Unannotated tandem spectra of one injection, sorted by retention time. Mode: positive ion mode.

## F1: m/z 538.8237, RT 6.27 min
102.0485, 51 | 107.0882, 68 | 131.0938, 50 | 133.0672, 52 | 184.0751, 67 | 199.1573, 64 | 225.1114, 53 | 269.1877, 54 | 303.1497, 51 | 308.6628, 55 | 317.2105, 99 | 336.1992, 49 | 340.2622, 49 | 351.1834, 52 | 352.1959, 76 | 352.6896, 55 | 369.1989, 79 | 372.2019, 99 | 418.2090, 66 | 438.2290, 52 | 467.2664, 50 | 520.8084, 150 | 522.3098, 48 | 529.8156, 335 | 530.3117, 122 | 531.3132, 72 | 536.6149, 182 | 538.8226, 1000

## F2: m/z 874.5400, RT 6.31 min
184.0761, 761 | 282.1437, 234 | 296.1959, 442 | 300.1538, 577 | 381.2454, 546 | 399.2252, 256 | 412.2586, 209 | 413.2379, 735 | 440.2540, 182 | 498.2919, 810 | 509.3103, 208 | 512.3076, 1000 | 513.3068, 292 | 523.3219, 261 | 608.3775, 447 | 609.3823, 198 | 612.4027, 772 | 613.4099, 244 | 626.4147, 224 | 634.3933, 321 | 635.3841, 176 | 711.4019, 172 | 725.4131, 471 | 726.4169, 179 | 736.4305, 215 | 824.4909, 222 | 839.5388, 287 | 853.5519, 193

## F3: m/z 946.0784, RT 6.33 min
270.1439, 59 | 282.1826, 134 | 339.1880, 47 | 355.1974, 260 | 356.1960, 62 | 374.2405, 75 | 375.2415, 34 | 381.2506, 75 | 440.2492, 381 | 441.2490, 69 | 509.3033, 47 | 568.3067, 47 | 637.3742, 38 | 653.3610, 248 | 654.3658, 89 | 736.4716, 33 | 738.4185, 339 | 739.4120, 140 | 740.4194, 55 | 754.4832, 1000 | 755.4877, 438 | 756.4910, 123 | 768.4974, 184 | 769.5016, 123 | 770.4977, 37 | 851.4994, 116 | 852.5035, 92 | 938.5428, 40

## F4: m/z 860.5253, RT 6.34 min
184.0756, 776 | 256.1292, 402 | 296.1966, 264 | 355.1957, 756 | 356.2015, 160 | 381.2481, 399 | 382.2485, 109 | 440.2503, 1000 | 441.2542, 189 | 442.2670, 316 | 509.3082, 262 | 510.3052, 98 | 568.3065, 179 | 581.3676, 96 | 594.3961, 109 | 603.5280, 108 | 612.4079, 802 | 613.4111, 227 | 626.4244, 351 | 653.3674, 143 | 666.4127, 98 | 667.3781, 660 | 668.3796, 290 | 669.3928, 98 | 738.4059, 112 | 809.4379, 118 | 822.5038, 94 | 823.4666, 212

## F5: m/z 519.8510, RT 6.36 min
118.1229, 113 | 129.1057, 150 | 184.0761, 139 | 184.1699, 277 | 185.1770, 70 | 200.1011, 129 | 212.1655, 888 | 213.1710, 69 | 242.1535, 80 | 257.1283, 126 | 269.1873, 1000 | 270.1938, 144 | 271.1419, 153 | 271.1779, 196 | 282.1813, 95 | 299.1712, 251 | 328.2023, 109 | 340.2567, 182 | 356.1940, 101 | 357.1946, 70 | 367.2308, 86 | 368.2544, 378 | 369.2619, 101 | 370.2065, 117 | 384.2262, 71 | 441.2810, 83 | 453.3056, 81 | 454.3124, 73

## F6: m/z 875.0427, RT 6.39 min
184.0753, 912 | 282.1438, 105 | 296.1965, 211 | 300.1554, 278 | 313.1867, 81 | 327.2077, 111 | 381.2461, 366 | 412.2571, 241 | 413.2378, 560 | 414.2439, 119 | 440.2509, 75 | 498.2894, 1000 | 499.2962, 254 | 509.3052, 184 | 511.3277, 81 | 523.3238, 192 | 608.3807, 200 | 609.3843, 164 | 612.4060, 521 | 613.4075, 187 | 626.3458, 72 | 626.4261, 74 | 725.4193, 566 | 726.4272, 206 | 736.4325, 111 | 824.4826, 207 | 839.5341, 209 | 840.5354, 153

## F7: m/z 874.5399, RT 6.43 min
184.0777, 120 | 242.1534, 107 | 296.1979, 262 | 300.1548, 242 | 381.2477, 400 | 382.2495, 131 | 399.2232, 110 | 413.2388, 361 | 414.2443, 107 | 440.2534, 130 | 498.2918, 1000 | 499.2913, 232 | 509.3084, 154 | 510.3069, 92 | 537.3412, 165 | 612.4097, 747 | 613.4119, 226 | 622.3915, 231 | 623.3959, 122 | 626.3447, 101 | 648.4062, 88 | 711.4045, 473 | 712.4028, 195 | 750.4507, 104 | 810.4677, 159 | 811.4731, 102 | 853.5473, 369 | 854.5511, 95

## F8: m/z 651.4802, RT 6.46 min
166.1000, 77 | 177.1266, 787 | 178.1300, 77 | 195.1003, 84 | 195.1366, 141 | 207.0995, 167 | 221.1165, 39 | 235.1299, 31 | 319.2237, 108 | 337.2340, 1000 | 338.2376, 193 | 339.2393, 38

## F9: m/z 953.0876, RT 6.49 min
270.1445, 40 | 282.1793, 60 | 355.1964, 152 | 374.2378, 47 | 395.2641, 33 | 440.2495, 310 | 441.2536, 69 | 523.3237, 67 | 568.3058, 40 | 651.3847, 44 | 653.3605, 234 | 654.3660, 72 | 738.4161, 354 | 739.4177, 144 | 740.4189, 32 | 768.4983, 1000 | 769.5019, 404 | 770.5034, 130 | 791.4673, 33 | 851.5001, 126 | 852.5092, 60 | 938.5345, 35

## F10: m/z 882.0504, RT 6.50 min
184.0759, 111 | 296.1969, 163 | 300.1556, 415 | 327.2025, 85 | 381.2486, 283 | 412.2560, 163 | 413.2385, 613 | 414.2447, 179 | 498.2920, 296 | 499.2978, 91 | 509.3038, 122 | 512.3078, 1000 | 513.3082, 282 | 523.3243, 125 | 608.3749, 223 | 609.3819, 100 | 612.4079, 428 | 613.4123, 161 | 626.4258, 178 | 639.3851, 99 | 640.3717, 142 | 725.4156, 173 | 736.4393, 109 | 739.4346, 426 | 740.4401, 143 | 838.5072, 87 | 839.5359, 207 | 840.5322, 134

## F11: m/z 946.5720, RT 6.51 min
270.1448, 54 | 282.1806, 84 | 355.1960, 221 | 356.2002, 46 | 375.2216, 62 | 381.2475, 85 | 399.2588, 33 | 440.2490, 400 | 441.2514, 113 | 483.3097, 33 | 484.3093, 32 | 509.3077, 83 | 568.3090, 69 | 638.3527, 66 | 653.3601, 258 | 654.3629, 104 | 738.4142, 386 | 739.4153, 145 | 740.4228, 43 | 755.4661, 1000 | 756.4705, 410 | 757.4742, 104 | 768.5002, 74 | 769.4854, 168 | 770.4875, 70 | 851.5004, 112 | 852.5060, 50 | 938.5325, 55

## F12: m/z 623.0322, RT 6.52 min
287.9494, 37 | 289.9438, 55 | 291.9361, 43 | 331.9535, 99 | 333.9506, 42 | 351.9603, 71 | 353.9561, 37 | 373.9646, 38 | 393.9695, 185 | 413.9759, 128 | 415.9713, 114 | 455.9873, 159 | 457.9844, 60 | 475.9940, 209 | 477.9892, 402 | 478.9821, 40 | 540.0054, 859 | 541.0096, 91 | 558.0162, 310 | 559.0248, 38 | 623.0323, 1000

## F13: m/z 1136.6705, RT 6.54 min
270.1450, 73 | 355.1969, 473 | 356.1995, 87 | 440.2496, 1000 | 441.2536, 226 | 568.3081, 162 | 569.3086, 56 | 653.3629, 709 | 654.3649, 213 | 655.3684, 58 | 738.4147, 964 | 739.4190, 431 | 740.4185, 92 | 851.5001, 251 | 852.5012, 130 | 853.5002, 35 | 938.5372, 76 | 939.5361, 41 | 1033.6029, 77 | 1034.6146, 49 | 1136.6685, 118

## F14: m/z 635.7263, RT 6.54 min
128.0757, 64 | 169.1366, 132 | 197.1291, 247 | 199.1081, 628 | 200.1117, 75 | 214.1203, 96 | 229.1549, 105 | 242.1491, 142 | 257.1255, 64 | 270.1449, 981 | 271.1487, 159 | 282.1807, 667 | 283.1846, 113 | 299.1714, 314 | 319.2223, 518 | 320.2231, 121 | 341.2047, 124 | 355.1973, 1000 | 356.2000, 194 | 357.2122, 92 | 374.2369, 84 | 384.2228, 183 | 395.2613, 128 | 412.2544, 74 | 440.2501, 335 | 441.2484, 103 | 523.3247, 103 | 612.3743, 61

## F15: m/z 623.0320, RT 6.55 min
125.9958, 43 | 269.9372, 38 | 287.9479, 41 | 289.9421, 70 | 290.9294, 45 | 291.9375, 38 | 311.9474, 42 | 329.9591, 49 | 331.9539, 130 | 333.9491, 54 | 351.9598, 94 | 353.9532, 54 | 373.9649, 39 | 391.9768, 44 | 393.9708, 251 | 395.9682, 57 | 413.9763, 160 | 415.9715, 143 | 455.9867, 231 | 457.9827, 75 | 475.9937, 246 | 477.9875, 402 | 478.9962, 43 | 540.0060, 1000 | 541.0056, 127 | 558.0173, 368 | 559.0195, 45 | 623.0317, 959

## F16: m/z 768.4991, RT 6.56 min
101.0758, 51 | 169.1366, 192 | 184.0760, 164 | 197.1291, 381 | 198.1273, 52 | 228.1732, 102 | 229.1281, 52 | 229.1562, 62 | 242.1514, 65 | 246.1820, 73 | 282.1805, 1000 | 283.1831, 183 | 319.2243, 267 | 320.2240, 116 | 339.2009, 98 | 356.2277, 156 | 357.2110, 71 | 367.2644, 79 | 374.2378, 198 | 393.2101, 67 | 395.2619, 245 | 396.2646, 61 | 523.3234, 136 | 524.3279, 50 | 651.3831, 93 | 750.4780, 49 | 751.4751, 52 | 768.4963, 306

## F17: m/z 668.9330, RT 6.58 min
118.1243, 80 | 129.1062, 120 | 212.1662, 442 | 214.1192, 77 | 242.1479, 150 | 269.1867, 780 | 270.1899, 130 | 299.1711, 335 | 328.2000, 71 | 340.2600, 345 | 341.2638, 98 | 356.1924, 182 | 368.2537, 1000 | 369.2564, 234 | 384.2239, 179 | 385.2206, 73 | 413.2144, 68 | 441.2486, 67 | 441.2809, 123 | 453.3045, 618 | 454.3058, 156 | 469.2769, 210 | 510.3285, 65 | 512.2846, 182 | 567.3491, 99 | 597.3356, 155 | 654.3594, 64 | 666.4203, 95

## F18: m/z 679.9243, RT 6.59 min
118.1272, 192 | 121.1057, 88 | 129.1072, 248 | 184.1718, 146 | 195.1018, 83 | 212.1641, 368 | 231.2118, 81 | 242.1487, 176 | 249.1066, 82 | 251.1262, 83 | 269.1865, 916 | 270.1906, 291 | 288.2264, 127 | 301.1776, 85 | 317.2123, 125 | 318.2063, 87 | 340.2557, 373 | 355.1897, 100 | 357.1928, 89 | 368.2544, 1000 | 369.2508, 286 | 453.3053, 455 | 510.3081, 90 | 512.2822, 104 | 519.3216, 163 | 597.3391, 88 | 608.3881, 178 | 677.4308, 82

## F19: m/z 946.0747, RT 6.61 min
282.1825, 241 | 341.1809, 202 | 355.1953, 110 | 357.2169, 70 | 374.2379, 66 | 395.2645, 104 | 426.2375, 154 | 440.2482, 244 | 454.2633, 107 | 483.3038, 75 | 523.3227, 93 | 639.3495, 122 | 652.3733, 82 | 653.3671, 144 | 667.3808, 151 | 724.4028, 185 | 738.4154, 214 | 739.4178, 97 | 752.4362, 149 | 753.4406, 81 | 768.4966, 627 | 769.4880, 1000 | 770.4927, 357 | 771.4921, 99 | 837.4889, 241 | 838.4865, 105 | 851.4997, 101 | 922.5325, 79

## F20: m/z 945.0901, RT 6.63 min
270.1437, 35 | 282.1803, 82 | 355.1967, 163 | 374.2367, 75 | 395.2651, 77 | 440.2483, 285 | 441.2518, 60 | 523.3239, 71 | 568.3065, 33 | 651.3774, 47 | 653.3560, 204 | 654.3682, 61 | 738.4142, 245 | 739.4184, 133 | 768.4969, 1000 | 769.4997, 464 | 770.5084, 132 | 837.4867, 31 | 851.4944, 74 | 852.4988, 34 | 922.5339, 80 | 923.5361, 39

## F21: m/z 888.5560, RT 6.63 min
228.1342, 77 | 296.1976, 141 | 300.1554, 344 | 313.1848, 178 | 317.2125, 94 | 381.2422, 288 | 412.2543, 175 | 413.2403, 571 | 414.2441, 152 | 445.3684, 124 | 498.2965, 129 | 509.3103, 180 | 512.3079, 1000 | 513.3107, 315 | 523.3236, 133 | 608.3704, 174 | 612.4067, 72 | 626.4199, 253 | 627.4409, 81 | 634.3925, 146 | 640.3682, 116 | 725.4248, 73 | 739.4448, 269 | 740.4357, 137 | 838.5061, 72 | 839.5353, 77 | 853.5472, 180 | 854.5674, 96

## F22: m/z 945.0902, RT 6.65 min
228.1718, 54 | 270.1427, 88 | 282.1816, 142 | 355.1986, 376 | 356.2162, 55 | 357.2121, 57 | 374.2415, 110 | 383.2581, 70 | 393.2089, 45 | 395.2649, 106 | 440.2504, 350 | 441.2500, 135 | 467.3170, 110 | 468.3197, 90 | 523.3294, 131 | 524.3295, 57 | 568.3138, 70 | 653.3598, 246 | 654.3653, 76 | 724.4019, 75 | 738.4147, 331 | 739.4088, 105 | 768.4982, 1000 | 769.4944, 746 | 770.4904, 194 | 851.4911, 150 | 852.4908, 79 | 922.5468, 131

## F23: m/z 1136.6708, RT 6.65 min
199.1049, 34 | 242.1488, 33 | 270.1447, 69 | 355.1971, 504 | 356.2032, 115 | 384.2223, 42 | 440.2489, 1000 | 441.2486, 243 | 568.3033, 143 | 569.3083, 35 | 653.3583, 598 | 654.3630, 256 | 655.3648, 84 | 738.4153, 895 | 739.4167, 331 | 740.4252, 105 | 851.4999, 228 | 852.5092, 79 | 938.5405, 59 | 939.5446, 36 | 1033.6163, 63 | 1034.5944, 36 | 1136.6664, 107

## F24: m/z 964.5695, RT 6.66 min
270.1425, 82 | 282.1813, 56 | 355.1953, 254 | 356.1981, 70 | 375.2268, 40 | 440.2494, 306 | 441.2482, 73 | 442.2545, 41 | 568.3098, 67 | 653.3586, 240 | 654.3584, 73 | 655.3770, 35 | 674.3390, 32 | 738.4132, 330 | 739.4152, 129 | 740.4153, 35 | 769.4844, 243 | 770.4866, 116 | 771.4887, 78 | 791.4639, 1000 | 792.4652, 377 | 793.4722, 84 | 794.4821, 31 | 851.4996, 124 | 852.4982, 40

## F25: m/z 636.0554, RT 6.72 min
128.0725, 74 | 169.1356, 153 | 197.1308, 350 | 199.1092, 577 | 199.1442, 73 | 200.1100, 77 | 214.1196, 84 | 229.1553, 78 | 242.1518, 173 | 270.1452, 1000 | 271.1480, 136 | 282.1815, 800 | 283.1848, 133 | 299.1709, 397 | 327.2009, 109 | 340.1869, 62 | 355.1976, 969 | 356.1993, 180 | 357.2074, 75 | 367.2702, 67 | 384.2226, 212 | 385.2253, 78 | 395.2660, 206 | 440.2503, 316 | 441.2512, 70 | 497.3050, 75 | 523.3240, 107 | 584.3411, 69

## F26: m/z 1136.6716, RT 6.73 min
120.0864, 103 | 143.0866, 88 | 151.0825, 66 | 166.0900, 87 | 190.0981, 74 | 195.1055, 65 | 251.1248, 74 | 270.1462, 86 | 299.1665, 103 | 309.0917, 63 | 309.1944, 78 | 355.1959, 389 | 356.1960, 121 | 440.2511, 1000 | 441.2535, 244 | 481.2721, 109 | 568.3123, 104 | 569.3203, 75 | 651.4189, 90 | 653.3627, 456 | 654.3807, 117 | 738.4196, 573 | 739.4188, 279 | 740.4171, 114 | 767.4646, 74 | 851.4919, 287 | 888.5039, 71 | 1136.6586, 102

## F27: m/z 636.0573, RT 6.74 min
169.1367, 158 | 184.0730, 206 | 191.1817, 125 | 197.1334, 552 | 199.1095, 1000 | 207.1769, 280 | 209.1190, 136 | 214.1258, 155 | 215.1143, 109 | 221.1524, 211 | 229.1571, 205 | 242.1463, 154 | 270.1438, 933 | 271.1553, 112 | 282.1793, 579 | 283.1795, 171 | 291.1866, 123 | 299.1729, 330 | 319.2235, 128 | 327.1939, 135 | 341.2051, 107 | 355.1960, 779 | 384.2204, 272 | 395.2550, 180 | 440.2513, 450 | 441.2394, 118 | 523.3212, 138 | 612.3790, 123

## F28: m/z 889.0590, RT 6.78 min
296.1967, 169 | 300.1527, 273 | 327.2034, 98 | 341.2161, 85 | 381.2466, 224 | 382.2492, 60 | 413.2390, 526 | 414.2437, 186 | 426.2693, 152 | 498.2955, 153 | 509.3105, 78 | 512.3080, 1000 | 513.3108, 302 | 537.3376, 129 | 612.4067, 385 | 613.4072, 197 | 622.3890, 145 | 623.3893, 87 | 626.4246, 56 | 653.3987, 68 | 697.4592, 57 | 739.4402, 357 | 740.4338, 180 | 750.4532, 84 | 838.5093, 114 | 839.5167, 104 | 853.5491, 234 | 854.5479, 114

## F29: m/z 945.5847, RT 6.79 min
270.1457, 39 | 282.1840, 116 | 355.1978, 173 | 356.2037, 51 | 357.2165, 37 | 375.2270, 48 | 395.2646, 129 | 396.2664, 50 | 440.2492, 297 | 441.2493, 71 | 468.3178, 41 | 523.3214, 95 | 568.3051, 46 | 652.3699, 55 | 653.3654, 263 | 654.3665, 70 | 738.4132, 275 | 739.4141, 112 | 769.4828, 1000 | 770.4843, 439 | 771.4880, 79 | 772.4811, 32 | 851.4937, 92 | 852.5010, 75 | 922.5416, 82 | 923.5388, 45

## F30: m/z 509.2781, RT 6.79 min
95.0554, 26 | 123.1094, 26 | 135.0812, 29 | 145.1095, 34 | 171.0360, 31 | 177.1680, 30 | 189.1238, 27 | 202.1078, 29 | 203.0700, 29 | 205.0940, 33 | 211.1476, 29 | 213.1633, 31 | 231.0996, 26 | 233.1261, 32 | 244.1484, 27 | 346.2067, 26 | 355.0802, 27 | 377.1832, 27 | 377.3190, 28 | 414.3134, 32 | 416.3218, 26 | 429.2570, 31 | 445.3240, 27 | 453.2144, 158 | 454.2294, 33 | 467.3197, 40 | 468.3095, 32 | 509.2792, 1000

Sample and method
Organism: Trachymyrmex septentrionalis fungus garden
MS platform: maXis
Study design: Fungus gardens of the fungus-growing ant Trachymyrmex septentrionalis were treated with Trichoderma sp. JKS1884 or PBS control or left untreated (dry), with or without ants. Fungus garden and ant extracts were sampled at day 0, 2 and 4 to follow metabolite changes during colonization.
Sample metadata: material: fungus garden; treatment: PBS control; time: day 2; extract: dichloromethane:methanol 2:1
Title: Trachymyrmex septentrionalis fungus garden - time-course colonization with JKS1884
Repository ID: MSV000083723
